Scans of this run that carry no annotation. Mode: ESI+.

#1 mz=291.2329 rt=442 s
strong (>30%): 79.0549 81.0706 93.0705 95.0862 107.0861 121.1016 163.1484
medium (5-30%): 67.0550 69.0707 149.1330

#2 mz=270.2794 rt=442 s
strong (>30%): 270.2794
medium (5-30%): 57.0707 71.0862 81.0705 88.0763 102.0919 109.1017 161.1326
weak (<5%): 95.0860 158.1541

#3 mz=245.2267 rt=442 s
strong (>30%): 81.0706 95.0862 119.0860 121.1017 133.1016 147.1171 149.1329 161.1329 175.1486 245.2271

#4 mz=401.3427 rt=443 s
strong (>30%): 97.0660 109.0660
medium (5-30%): 69.0710 81.0710 83.0502 95.0867 109.1023 121.1024 123.0815 123.1179

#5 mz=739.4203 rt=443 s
strong (>30%): 381.2067 739.4227
medium (5-30%): 63.9886 241.0855 341.2150 382.2113
weak (<5%): 63.9918 185.0222 381.2559 397.2018

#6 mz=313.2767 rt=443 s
strong (>30%): 57.0348 57.0712 71.0868 85.1025 95.0869
medium (5-30%): 67.0555 69.0712 81.0712 83.0868 109.1025

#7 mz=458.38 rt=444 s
strong (>30%): 81.0712 95.0869 107.0869 109.1026 119.0869 121.1026 123.1182 133.1026 135.1182 147.1183

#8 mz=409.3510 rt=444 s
strong (>30%): 95.0867 107.0868 109.1024 121.1024 149.1337 163.1495 175.1496 177.1651 203.1812 205.1605

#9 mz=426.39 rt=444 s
strong (>30%): 81.0711 95.0867 107.0867 109.1024 121.1023 123.1180 135.1180 149.1337 161.1338 191.1810

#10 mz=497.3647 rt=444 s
strong (>30%): 497.3639
medium (5-30%): 89.0608 133.0867
weak (<5%): 95.0867 107.0865 109.1023 121.1024 135.1179 163.1495 478.3427

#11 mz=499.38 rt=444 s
strong (>30%): 399.2895 467.3530 499.3792
medium (5-30%): 95.0867 109.1025 194.1289 347.2590 400.2927 468.3566 483.3123

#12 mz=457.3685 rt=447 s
strong (>30%): 64.0364 95.0861 109.1015 121.1017 133.1013 135.1173 147.1171 193.1226 369.3167 439.3150

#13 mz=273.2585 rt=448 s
strong (>30%): 81.0706 95.0862 107.0861 109.1017 121.1016 123.1173 135.1172 149.1328 163.1485 273.2584

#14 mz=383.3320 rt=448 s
strong (>30%): 81.0705 159.1170 173.1328 255.2110
medium (5-30%): 95.0861 107.0860 121.1015 145.1014 147.1170 161.1326

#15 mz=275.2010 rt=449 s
strong (>30%): 229.1954
medium (5-30%): 119.0859 121.1014 159.1170 173.1328 187.1484 230.1989 275.2010
weak (<5%): 95.0861 107.0860

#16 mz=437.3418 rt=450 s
strong (>30%): 95.0860 109.1016 121.1014 133.1014 175.1483 177.1640 189.1640 201.1638 203.1796 437.3437

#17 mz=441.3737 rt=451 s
strong (>30%): 69.0706 81.0705 95.0860 107.0859 109.1016 119.0859 121.1015 123.1171 135.1171 163.1483

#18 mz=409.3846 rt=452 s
strong (>30%): 81.0707 95.0863 107.0862 109.1018 121.1018 123.1174 135.1173 137.1330 149.1330 163.1486

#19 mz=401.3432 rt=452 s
strong (>30%): 97.0654 109.0654
medium (5-30%): 69.0707 81.0706 83.0862 95.0862 109.1017 121.1017 123.0808 283.2650

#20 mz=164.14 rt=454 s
strong (>30%): 113.9643 164.1440
medium (5-30%): 72.9380 90.9484 131.9748
weak (<5%): 81.0708 107.0863 114.9665 121.1020 133.9540

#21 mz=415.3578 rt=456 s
strong (>30%): 97.0652 109.0651
medium (5-30%): 69.0705 81.0704 83.0861 95.0859 97.1016 107.0859 109.1016 123.0806

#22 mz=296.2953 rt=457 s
strong (>30%): 57.0706 69.0705 71.0862 81.0705 83.0861 95.0860 97.1016 109.1016 121.1013 135.1170

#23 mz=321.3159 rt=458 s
strong (>30%): 55.0550 57.0707 67.0550 69.0706 81.0705 83.0861 95.0860 97.1017 109.1016 121.1015

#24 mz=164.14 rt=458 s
strong (>30%): 113.9643 164.1440
medium (5-30%): 72.9380 90.9484 131.9748
weak (<5%): 107.0862 133.9538 140.9848 147.0445 154.9908

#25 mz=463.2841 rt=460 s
strong (>30%): 355.2253
medium (5-30%): 131.0472 356.2285
weak (<5%): 69.0705 81.0706 95.0862 107.0864 109.1018 121.1016

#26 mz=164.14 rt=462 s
strong (>30%): 113.9641 164.1436
medium (5-30%): 72.9378 90.9482 131.9745
weak (<5%): 99.9485 107.0859 114.9653 147.0441 154.9903

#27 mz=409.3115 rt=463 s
strong (>30%): 69.0706 81.0706 83.0862 95.0861 107.0860 109.1016 121.1016 173.0964 191.1069 267.1747

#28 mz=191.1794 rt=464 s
strong (>30%): 95.0859 121.1013 135.1168 191.1794
medium (5-30%): 69.0705 83.0860 93.0703 107.0858 109.1014 149.1325

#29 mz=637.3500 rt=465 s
strong (>30%): 304.0981 305.1049 507.2807 509.2961
medium (5-30%): 245.0478 262.0871 276.0670 491.2469 493.2651 510.3007

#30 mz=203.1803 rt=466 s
strong (>30%): 95.0863 119.0862 133.1018 147.1174 203.1803
medium (5-30%): 105.0706 107.0863 109.1019 121.1019 161.1332

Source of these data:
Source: Euphorbiaceae
Acquired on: Q-Exactive Plus
Preparation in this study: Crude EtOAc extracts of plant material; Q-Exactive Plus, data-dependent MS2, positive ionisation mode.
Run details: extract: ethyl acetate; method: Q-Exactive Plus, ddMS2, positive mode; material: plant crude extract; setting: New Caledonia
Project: New Caledonian Euphorbiaceae part1
